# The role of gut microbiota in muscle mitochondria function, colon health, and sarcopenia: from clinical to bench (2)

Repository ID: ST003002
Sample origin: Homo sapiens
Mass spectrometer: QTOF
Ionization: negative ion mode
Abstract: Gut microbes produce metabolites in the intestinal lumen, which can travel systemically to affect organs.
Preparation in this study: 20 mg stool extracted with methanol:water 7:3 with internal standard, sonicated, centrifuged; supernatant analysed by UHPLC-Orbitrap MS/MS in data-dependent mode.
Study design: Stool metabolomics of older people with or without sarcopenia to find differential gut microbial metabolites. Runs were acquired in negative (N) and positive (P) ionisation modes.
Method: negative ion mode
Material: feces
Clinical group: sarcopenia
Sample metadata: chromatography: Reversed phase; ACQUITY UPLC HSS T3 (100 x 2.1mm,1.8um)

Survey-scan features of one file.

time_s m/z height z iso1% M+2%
42 223.020 9.4e2 - - -
42 441.015 6.7e2 - - -
42 305.022 5.6e2 - - -
42 301.977 5.4e2 - - -
42 481.956 5.2e2 - - -
42 467.089 4.1e2 - - -
43 227.102 1.7e3 - - -
43 538.991 1.3e3 1 30 36
43 494.956 1.0e3 - - -
43 369.112 9.3e2 - - -
43 159.965 9.3e2 - - -
43 620.992 8.5e2 - - -
43 336.971 7.8e2 - - -
43 320.995 7.7e2 - - -
43 560.985 6.3e2 - - -
43 418.973 6.1e2 - - -
43 636.967 5.2e2 - - -
43 434.946 4.5e2 - - -
43 399.953 4.1e2 - - -
43 450.949 4.1e2 - - -
43 641.251 3.7e2 - - -
43 352.974 3.6e2 - - -
43 161.010 3.6e2 - - -
43 281.247 2.5e2 - - -
43 98.957 9.8e2 - - -
43 385.086 7.4e2 - - -
43 307.150 6.7e2 - - -
43 289.141 4.3e2 - - -
43 288.111 4.1e2 - - -
43 260.954 3.9e2 - - -
44 180.087 9.9e2 - - -
44 340.124 8.8e2 - - -
44 371.112 6.8e2 - - -
44 246.048 4.4e2 - - -
44 502.177 4.2e2 - - -
44 118.969 3.4e2 - - -
44 104.036 1.6e3 - - -
44 214.049 1.5e3 - - -
44 193.035 1.0e3 - - -
44 116.973 9.5e2 - - -
